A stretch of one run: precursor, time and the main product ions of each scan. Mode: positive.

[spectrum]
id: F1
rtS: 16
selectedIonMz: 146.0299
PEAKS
84.0411 : 413,
84.0554 : 304,
84.0768 : 348,
94.9893 : 261,
102.0562 : 630,
130.0481 : 1000,
144.0723 : 239,
144.1047 : 467

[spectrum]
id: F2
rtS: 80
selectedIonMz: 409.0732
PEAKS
105.0342 : 107,
142.0534 : 103,
145.0250 : 84,
146.1185 : 107,
146.9704 : 65,
159.0549 : 65,
163.0342 : 61,
177.0553 : 374,
178.0524 : 92,
179.9799 : 50,
199.0419 : 61,
201.9905 : 53,
212.9797 : 53,
218.9786 : 57,
229.1075 : 88,
233.0259 : 576,
234.0199 : 53,
248.9814 : 69,
250.9947 : 88,
271.0130 : 57,
276.0013 : 126,
303.0370 : 76,
311.9893 : 80,
320.9969 : 176,
321.0504 : 53,
325.0069 : 61,
348.0226 : 95,
364.9789 : 42,
386.9730 : 103,
390.1348 : 73,
391.0668 : 103,
407.1581 : 103,
409.0771 : 1000

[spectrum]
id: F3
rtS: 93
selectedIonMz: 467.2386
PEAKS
127.0398 : 47,
145.0410 : 65,
146.0634 : 38,
160.0704 : 74,
163.0405 : 38,
176.9764 : 67,
177.0553 : 88,
220.9973 : 56,
227.1078 : 119,
233.0197 : 52,
242.1154 : 54,
245.0847 : 36,
259.0728 : 43,
268.0266 : 54,
269.0290 : 27,
287.0215 : 43,
287.0582 : 45,
297.0872 : 40,
298.0920 : 52,
316.0860 : 43,
329.0463 : 47,
329.1483 : 40,
355.0431 : 56,
367.0301 : 52,
373.1013 : 49,
387.0525 : 45,
401.0604 : 58,
422.9643 : 38,
425.0419 : 34,
443.0678 : 61,
444.0519 : 63,
455.1315 : 72,
465.1930 : 29,
467.2381 : 1000

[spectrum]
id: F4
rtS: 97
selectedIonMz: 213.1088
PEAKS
133.0789 : 91,
146.9361 : 79,
162.0204 : 72,
172.9870 : 140,
197.1292 : 87,
203.0765 : 132,
213.1069 : 1000

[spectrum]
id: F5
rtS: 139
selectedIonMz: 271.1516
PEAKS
167.0216 : 27,
185.1275 : 36,
197.0066 : 53,
202.0630 : 40,
253.1786 : 48,
261.0961 : 69,
266.9924 : 40,
271.1503 : 1000

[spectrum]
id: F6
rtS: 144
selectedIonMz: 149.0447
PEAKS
133.0101 : 289,
149.0438 : 1000

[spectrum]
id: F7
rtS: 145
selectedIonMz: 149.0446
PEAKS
104.0096 : 739,
130.0077 : 1000

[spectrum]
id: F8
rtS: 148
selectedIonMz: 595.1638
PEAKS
150.0906 : 222,
151.0410 : 130,
207.0837 : 169,
210.0443 : 135,
247.0817 : 140,
251.1143 : 217,
262.0582 : 126,
287.0511 : 280,
305.0112 : 111,
313.0732 : 251,
314.0710 : 251,
328.0687 : 319,
331.0824 : 126,
343.0837 : 353,
344.0791 : 329,
345.0944 : 145,
352.0395 : 179,
353.0954 : 121,
367.0862 : 145,
368.0843 : 130,
369.0660 : 130,
373.1008 : 111,
381.7944 : 111,
393.9275 : 140,
409.0879 : 145,
410.0736 : 116,
414.9442 : 174,
427.1203 : 121,
434.0272 : 116,
445.1082 : 193,
463.1197 : 295,
464.1164 : 126,
493.1375 : 130,
532.1013 : 145,
567.1609 : 116,
595.1718 : 1000

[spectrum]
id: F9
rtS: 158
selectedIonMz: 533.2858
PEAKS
93.0678 : 48,
120.0525 : 56,
121.0984 : 50,
133.0516 : 48,
158.0649 : 60,
160.0785 : 54,
186.0941 : 56,
188.0300 : 56,
202.0824 : 48,
222.9359 : 36,
224.9940 : 36,
233.1417 : 58,
234.0537 : 52,
251.1276 : 34,
255.9596 : 36,
273.1077 : 46,
281.1086 : 34,
291.9688 : 44,
292.0507 : 32,
331.0631 : 42,
338.2419 : 44,
368.2010 : 62,
371.2414 : 52,
385.3868 : 34,
394.0631 : 36,
416.0694 : 52,
420.9492 : 48,
430.0746 : 34,
444.1124 : 40,
464.0952 : 36,
471.2109 : 50,
482.9629 : 40,
503.1290 : 34,
514.9697 : 42,
520.0276 : 46,
533.2836 : 1000

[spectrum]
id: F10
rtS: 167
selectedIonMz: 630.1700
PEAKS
75.0478 : 26,
85.0276 : 127,
86.0312 : 26,
129.0521 : 83,
147.0661 : 35,
151.0528 : 35,
153.0177 : 279,
172.0309 : 33,
177.0516 : 47,
178.0585 : 26,
179.0715 : 28,
183.1003 : 27,
195.0290 : 26,
196.0350 : 30,
228.0300 : 29,
252.0470 : 40,
301.0699 : 28,
303.0865 : 1000,
304.0893 : 224,
325.0691 : 82,
331.0999 : 156,
341.0351 : 37,
345.1040 : 35,
369.0862 : 40,
377.0564 : 115,
395.0654 : 89,
420.1088 : 28,
431.1320 : 51,
449.1449 : 135,
450.1470 : 46,
451.1447 : 32,
465.1372 : 312,
466.1342 : 54,
476.1172 : 256,
483.1088 : 37,
611.1953 : 68

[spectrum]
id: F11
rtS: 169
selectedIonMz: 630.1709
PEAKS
129.0580 : 94,
137.0628 : 66,
153.0162 : 254,
223.0717 : 69,
245.0488 : 69,
252.0344 : 71,
281.0696 : 106,
286.0325 : 80,
301.0715 : 637,
302.0746 : 103,
303.0850 : 1000,
304.0897 : 209,
331.0897 : 134,
345.0925 : 71,
345.1687 : 74,
357.0235 : 120,
375.0339 : 137,
383.1562 : 71,
394.0526 : 77,
396.0869 : 77,
413.1336 : 160,
449.1425 : 266,
450.1465 : 106,
453.1558 : 69,
463.1280 : 140,
465.1489 : 160,
466.1465 : 129,
470.0880 : 89,
479.1127 : 77,
483.1104 : 154,
495.2427 : 66,
496.0771 : 77,
501.0736 : 71,
553.9438 : 66,
559.3050 : 80,
609.1748 : 94

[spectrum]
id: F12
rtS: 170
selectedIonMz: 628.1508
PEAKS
129.0397 : 229,
143.0746 : 157,
145.1001 : 150,
149.0524 : 136,
149.1001 : 193,
175.0107 : 207,
184.1221 : 143,
233.0677 : 207,
286.0383 : 221,
299.0637 : 129,
301.0668 : 1000,
303.0842 : 493,
341.2635 : 250,
342.0057 : 214,
353.0280 : 179,
375.0367 : 300,
376.0296 : 136,
377.0555 : 271,
380.3178 : 143,
395.0552 : 136,
421.0991 : 143,
430.0558 : 164,
435.0632 : 143,
446.2184 : 193,
463.1173 : 236,
466.0505 : 200,
479.1161 : 200,
496.9880 : 314,
537.1041 : 171,
555.0931 : 143,
603.1734 : 150,
608.5439 : 221,
609.1624 : 150,
624.1407 : 179,
625.2108 : 129,
626.3692 : 136

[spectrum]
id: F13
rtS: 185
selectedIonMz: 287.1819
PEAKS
109.0990 : 102,
123.1094 : 84,
161.0083 : 97,
189.1052 : 133,
195.1102 : 115,
198.8995 : 93,
213.0240 : 115,
244.9473 : 53,
269.1803 : 115,
280.0422 : 71,
287.1820 : 1000

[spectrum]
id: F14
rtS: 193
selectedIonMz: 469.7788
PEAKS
89.0576 : 1000,
133.0863 : 624,
155.0967 : 194,
166.0888 : 552,
175.1023 : 194,
177.1101 : 806,
188.1038 : 448,
199.1259 : 751,
221.1387 : 151,
232.1287 : 473,
236.9933 : 230,
243.1492 : 352,
252.1520 : 164,
265.1360 : 151,
265.1661 : 212,
276.1535 : 473,
283.1754 : 309,
287.1746 : 182,
334.8529 : 170,
352.7151 : 200,
383.1505 : 170,
398.2429 : 176,
418.0879 : 176,
422.4985 : 218,
425.9952 : 218,
429.2382 : 188,
450.2302 : 164,
450.2777 : 630,
450.3495 : 309,
450.7757 : 303,
458.7900 : 206,
460.3056 : 230,
461.2670 : 1000,
461.7665 : 436,
467.1825 : 218,
467.3080 : 182

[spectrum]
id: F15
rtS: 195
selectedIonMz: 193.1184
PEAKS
90.9464 : 77,
122.9680 : 127,
123.0789 : 123,
151.9749 : 118,
168.0282 : 86,
174.0076 : 146,
193.1167 : 1000

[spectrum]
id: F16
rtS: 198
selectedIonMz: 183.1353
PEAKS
84.9583 : 47,
117.9584 : 88,
120.9571 : 66,
141.9568 : 99,
143.9623 : 120,
149.9835 : 102,
159.9652 : 164,
165.1103 : 88,
177.9876 : 84,
178.9881 : 84,
183.1375 : 1000

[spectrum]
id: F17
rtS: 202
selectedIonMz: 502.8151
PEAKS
89.0597 : 1000,
117.0836 : 121,
125.1103 : 106,
129.0178 : 95,
133.0856 : 362,
144.0743 : 121,
149.0599 : 106,
150.1035 : 151,
175.0907 : 146,
177.0589 : 467,
177.1124 : 513,
199.1352 : 161,
203.1846 : 101,
208.1281 : 166,
210.1319 : 176,
221.1332 : 106,
243.1498 : 131,
252.1637 : 131,
254.1392 : 101,
265.1602 : 186,
290.0146 : 261,
309.1871 : 126,
322.8992 : 111,
327.1996 : 106,
332.7027 : 131,
339.1274 : 141,
344.2191 : 106,
406.7586 : 101,
420.2406 : 121,
421.2337 : 146,
426.1653 : 126,
428.7798 : 116,
449.2072 : 111,
456.1410 : 101,
494.8035 : 111,
499.6884 : 201

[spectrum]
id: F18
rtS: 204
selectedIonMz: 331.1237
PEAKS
147.0262 : 407,
149.0584 : 814,
152.9891 : 542,
156.0326 : 475,
161.0310 : 560,
167.0218 : 305,
167.0746 : 339,
177.0422 : 288,
181.0419 : 492,
238.0814 : 441,
250.0989 : 1000,
255.0898 : 373,
274.0110 : 237,
276.9848 : 390,
281.1048 : 373,
321.0654 : 373,
322.1336 : 339,
329.1908 : 322

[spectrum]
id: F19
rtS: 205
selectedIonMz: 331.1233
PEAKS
97.0274 : 80,
99.0439 : 80,
107.0871 : 88,
131.0033 : 229,
139.9813 : 76,
142.9920 : 44,
149.0561 : 201,
158.9936 : 96,
161.1342 : 116,
166.0843 : 84,
194.0040 : 129,
198.2171 : 92,
213.0702 : 133,
222.9416 : 88,
228.0518 : 88,
235.9638 : 141,
239.9346 : 76,
250.0981 : 486,
263.0539 : 48,
267.9088 : 96,
269.1117 : 64,
273.0424 : 88,
280.2457 : 64,
281.1707 : 116,
297.0495 : 56,
299.1119 : 112,
307.0820 : 100,
311.0702 : 60,
317.0766 : 96,
331.1241 : 1000

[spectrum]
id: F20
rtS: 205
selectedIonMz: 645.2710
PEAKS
99.0797 : 102,
140.0720 : 86,
169.0968 : 90,
177.0539 : 83,
185.0337 : 102,
229.1415 : 68,
248.8655 : 98,
250.1093 : 147,
257.0716 : 143,
262.9745 : 98,
269.1362 : 90,
283.1833 : 64,
285.1234 : 64,
313.1340 : 90,
365.1006 : 68,
371.4171 : 86,
383.4147 : 124,
425.1919 : 71,
435.9799 : 71,
438.8466 : 71,
438.9070 : 124,
439.1933 : 64,
450.1486 : 79,
483.2198 : 263,
484.2025 : 60,
485.9530 : 60,
492.1008 : 86,
495.0475 : 98,
520.8613 : 53,
526.5056 : 86,
574.7882 : 64,
578.9185 : 83,
593.2003 : 79,
640.2645 : 79,
643.2338 : 102,
645.2691 : 1000

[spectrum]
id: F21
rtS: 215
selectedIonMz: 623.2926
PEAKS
97.0324 : 108,
148.0972 : 135,
155.1016 : 221,
189.1310 : 221,
207.1223 : 180,
242.9272 : 77,
254.0844 : 99,
266.9534 : 104,
281.1729 : 1000,
282.1823 : 392,
284.2860 : 68,
285.0122 : 90,
289.2505 : 117,
299.1861 : 383,
299.2695 : 153,
300.1981 : 90,
305.2424 : 86,
307.2682 : 189,
317.0908 : 90,
321.2049 : 113,
323.2597 : 104,
331.9505 : 90,
341.2728 : 86,
397.2253 : 90,
449.9518 : 81,
455.9773 : 86,
462.8528 : 63,
489.9278 : 68,
510.8032 : 63,
512.4937 : 113,
536.7233 : 54,
538.3580 : 135,
538.8577 : 86,
547.2202 : 131,
581.2751 : 63,
606.2527 : 95

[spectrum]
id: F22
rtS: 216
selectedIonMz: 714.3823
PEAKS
148.0780 : 97,
169.1357 : 424,
192.0818 : 115,
197.1298 : 318,
207.1377 : 90,
209.1289 : 75,
257.0716 : 72,
275.1440 : 72,
315.1403 : 75,
317.0036 : 84,
321.1600 : 84,
322.1317 : 93,
332.0516 : 72,
337.1610 : 81,
347.0771 : 78,
353.8269 : 72,
360.1913 : 171,
366.9200 : 87,
375.1682 : 93,
377.1658 : 143,
489.2506 : 75,
500.2531 : 156,
518.1511 : 90,
518.2264 : 118,
518.2560 : 277,
519.2723 : 125,
535.0964 : 131,
538.3515 : 81,
573.7485 : 75,
598.5760 : 78,
615.3152 : 78,
622.5005 : 78,
682.0435 : 87,
696.3826 : 302,
698.4304 : 90,
714.3875 : 1000

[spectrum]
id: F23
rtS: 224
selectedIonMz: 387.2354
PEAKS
167.0727 : 51,
207.0293 : 69,
215.1282 : 95,
243.9821 : 88,
269.1341 : 69,
292.1669 : 55,
387.2346 : 1000

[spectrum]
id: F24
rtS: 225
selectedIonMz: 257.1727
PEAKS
167.0186 : 113,
169.9494 : 53,
223.0479 : 79,
232.9293 : 79,
235.0231 : 83,
257.1707 : 1000

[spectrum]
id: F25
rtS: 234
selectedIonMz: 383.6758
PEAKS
126.0520 : 37,
172.0494 : 61,
211.0283 : 42,
217.0764 : 41,
226.0638 : 59,
237.1010 : 41,
239.0993 : 66,
242.0852 : 37,
251.9090 : 37,
270.2590 : 44,
272.1186 : 37,
275.1892 : 42,
278.0136 : 42,
279.1350 : 50,
281.0316 : 46,
284.1551 : 39,
298.1235 : 48,
306.0559 : 39,
306.1145 : 46,
312.1433 : 50,
312.3434 : 41,
334.1198 : 41,
352.0930 : 37,
359.6641 : 122,
360.6628 : 37,
365.6650 : 52,
368.6713 : 136,
369.1715 : 46,
369.6730 : 44,
374.6659 : 61,
375.1709 : 46,
375.6786 : 39,
377.2077 : 48,
379.1846 : 42,
380.1780 : 37,
383.6756 : 1000

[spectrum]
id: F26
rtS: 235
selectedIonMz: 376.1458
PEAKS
128.0486 : 158,
130.0658 : 109,
153.0697 : 48,
174.9914 : 71,
211.0426 : 55,
247.0769 : 58,
248.0985 : 58,
254.1064 : 109,
271.0487 : 84,
272.9973 : 68,
273.1392 : 58,
283.9168 : 80,
287.1084 : 58,
298.1227 : 129,
300.8958 : 64,
317.0916 : 71,
327.1366 : 71,
337.1206 : 106,
342.9874 : 64,
359.1037 : 138,
367.0409 : 158,
367.1418 : 103,
376.1481 : 1000

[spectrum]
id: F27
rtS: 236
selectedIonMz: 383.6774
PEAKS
98.9410 : 99,
107.0473 : 77,
163.1210 : 62,
164.9632 : 77,
205.9132 : 92,
209.1677 : 62,
239.0007 : 62,
239.1282 : 66,
267.0725 : 99,
274.0436 : 84,
299.0080 : 95,
311.1171 : 99,
313.1245 : 84,
346.6667 : 121,
349.1636 : 77,
354.6883 : 125,
363.1185 : 73,
365.1043 : 88,
369.1736 : 55,
369.6699 : 92,
374.6697 : 92,
375.9219 : 59,
381.2260 : 51,
383.6760 : 1000

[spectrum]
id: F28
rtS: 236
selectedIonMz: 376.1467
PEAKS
130.0208 : 133,
130.0654 : 182,
131.0726 : 108,
132.9547 : 123,
189.0535 : 99,
199.0689 : 187,
218.0874 : 84,
234.0887 : 79,
253.0453 : 84,
257.0837 : 128,
282.9125 : 84,
287.9332 : 148,
290.9624 : 103,
317.0971 : 128,
317.1187 : 103,
374.2287 : 108,
376.1447 : 1000

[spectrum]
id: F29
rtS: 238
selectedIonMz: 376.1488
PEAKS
197.0500 : 95,
206.0791 : 95,
238.9533 : 100,
244.0392 : 110,
284.0851 : 100,
302.9985 : 120,
305.9356 : 125,
316.0599 : 130,
339.2719 : 95,
371.0014 : 90,
376.1449 : 1000

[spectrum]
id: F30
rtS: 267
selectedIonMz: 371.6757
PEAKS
93.0689 : 43,
157.0644 : 43,
157.1194 : 48,
173.0558 : 64,
187.0724 : 64,
220.0574 : 32,
266.1335 : 48,
268.1705 : 59,
270.0956 : 64,
277.1107 : 64,
284.9774 : 61,
285.1415 : 64,
289.9838 : 85,
298.9253 : 117,
299.1362 : 69,
302.0174 : 59,
302.0652 : 40,
305.8602 : 32,
307.0707 : 80,
307.1519 : 90,
326.6629 : 37,
327.6503 : 66,
328.9415 : 69,
329.9883 : 48,
340.6551 : 88,
362.6697 : 154,
363.1796 : 96,
370.1241 : 51,
371.6752 : 1000

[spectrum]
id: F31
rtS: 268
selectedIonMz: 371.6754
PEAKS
90.9608 : 58,
170.0952 : 61,
181.0098 : 55,
196.0875 : 66,
210.0806 : 75,
216.0289 : 66,
235.2987 : 61,
239.0840 : 66,
240.1134 : 136,
247.0709 : 81,
260.9897 : 64,
262.1071 : 78,
264.9961 : 69,
267.0502 : 49,
267.9269 : 92,
271.0658 : 58,
272.1123 : 58,
275.1194 : 66,
278.0445 : 84,
287.0990 : 84,
294.8798 : 55,
299.1311 : 92,
307.9220 : 72,
340.0004 : 43,
348.1519 : 66,
349.1353 : 52,
349.6652 : 150,
350.8760 : 43,
357.0925 : 58,
363.1534 : 55,
371.6761 : 1000

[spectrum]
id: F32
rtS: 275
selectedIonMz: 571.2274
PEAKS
81.0334 : 21,
103.0354 : 27,
105.0691 : 39,
117.0349 : 17,
117.0701 : 183,
118.0751 : 20,
147.0559 : 81,
147.1277 : 25,
159.0317 : 43,
159.0718 : 22,
159.1161 : 421,
160.1191 : 51,
165.0635 : 20,
171.1174 : 18,
177.1273 : 47,
178.1414 : 34,
183.1147 : 19,
213.1291 : 18,
251.1204 : 29,
266.0983 : 24,
267.1387 : 18,
302.9940 : 18,
305.1735 : 47,
305.9639 : 28,
323.1783 : 302,
324.1768 : 35,
327.1469 : 21,
391.1657 : 29,
470.2855 : 29,
499.0691 : 19,
526.5046 : 46,
527.2287 : 19,
527.5109 : 20,
528.5010 : 48,
569.3157 : 28,
571.2301 : 1000

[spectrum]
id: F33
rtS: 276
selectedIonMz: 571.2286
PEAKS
117.0695 : 90,
129.0612 : 35,
131.0018 : 26,
131.0943 : 31,
144.0907 : 57,
145.0430 : 25,
147.0282 : 61,
147.0550 : 91,
153.0693 : 25,
159.1152 : 191,
160.1250 : 40,
163.1435 : 41,
166.0456 : 39,
168.0961 : 31,
177.1320 : 85,
178.1252 : 45,
306.1644 : 65,
323.1755 : 152,
355.9058 : 35,
363.0887 : 26,
371.1459 : 36,
389.1880 : 29,
399.0555 : 31,
449.2068 : 27,
462.1855 : 40,
469.0624 : 29,
478.9030 : 37,
483.8946 : 26,
511.2183 : 51,
525.2416 : 46,
526.5057 : 77,
527.2228 : 32,
529.0250 : 34,
535.5125 : 57,
569.2990 : 196,
571.2310 : 1000

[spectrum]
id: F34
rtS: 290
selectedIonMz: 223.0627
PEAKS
90.9019 : 105,
132.9355 : 99,
161.0155 : 84,
162.9731 : 94,
164.9235 : 188,
178.9952 : 120,
185.0313 : 120,
195.1202 : 115,
209.0042 : 330,
210.0100 : 89,
223.0642 : 1000

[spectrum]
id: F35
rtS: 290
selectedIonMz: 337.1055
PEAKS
85.0285 : 106,
124.9466 : 111,
175.1331 : 131,
198.9855 : 121,
225.0326 : 126,
263.0046 : 216,
263.1142 : 55,
277.1921 : 206,
280.9423 : 95,
292.9248 : 95,
307.9238 : 111,
314.9810 : 116,
324.8778 : 101,
337.1051 : 1000

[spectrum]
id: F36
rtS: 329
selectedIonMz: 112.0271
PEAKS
84.0142 : 112,
88.9529 : 83,
89.9540 : 87,
90.0029 : 112,
90.0135 : 136,
90.0779 : 58,
93.0210 : 1000,
99.0193 : 767,
107.0100 : 131,
108.9581 : 117,
112.0284 : 971

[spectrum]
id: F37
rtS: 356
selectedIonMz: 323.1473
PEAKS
136.9244 : 82,
170.9566 : 127,
186.9931 : 127,
255.0123 : 111,
266.0250 : 131,
273.9993 : 139,
277.1018 : 57,
283.2612 : 98,
300.9251 : 94,
323.1485 : 1000

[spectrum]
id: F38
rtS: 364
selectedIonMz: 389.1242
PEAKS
105.0348 : 41,
168.9980 : 39,
171.0753 : 48,
181.0277 : 26,
189.9384 : 79,
212.0275 : 46,
212.9361 : 46,
217.0510 : 39,
224.9437 : 30,
239.0325 : 28,
258.0494 : 30,
261.0477 : 55,
262.9347 : 57,
301.0318 : 52,
316.0574 : 33,
317.1578 : 33,
326.0323 : 30,
331.0789 : 72,
331.1618 : 39,
332.0938 : 42,
334.0386 : 55,
334.9164 : 59,
341.0696 : 201,
342.0666 : 55,
342.8953 : 39,
343.0729 : 33,
344.0627 : 53,
356.0711 : 127,
359.0839 : 170,
359.8782 : 44,
360.1080 : 41,
362.3199 : 42,
369.3223 : 42,
371.2291 : 31,
372.1823 : 35,
389.1280 : 1000

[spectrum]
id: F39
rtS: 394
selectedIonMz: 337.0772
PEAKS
149.0072 : 65,
158.9893 : 76,
187.9295 : 87,
210.9478 : 65,
228.9522 : 72,
282.0408 : 109,
293.1714 : 76,
298.9904 : 69,
301.9911 : 51,
308.9801 : 69,
337.0768 : 1000

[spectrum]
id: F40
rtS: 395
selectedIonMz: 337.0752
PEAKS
81.0693 : 64,
209.9678 : 29,
225.0577 : 80,
233.1882 : 64,
245.0082 : 37,
263.0503 : 170,
264.9171 : 48,
270.9587 : 74,
279.9376 : 53,
280.9947 : 59,
297.1174 : 45,
297.9074 : 80,
299.0580 : 48,
299.9533 : 40,
319.2176 : 45,
337.0760 : 1000

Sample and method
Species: Citrus sinensis
Mass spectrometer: maXis 4G
Extract: ethanol (100%)
Material: leaf
Dataset: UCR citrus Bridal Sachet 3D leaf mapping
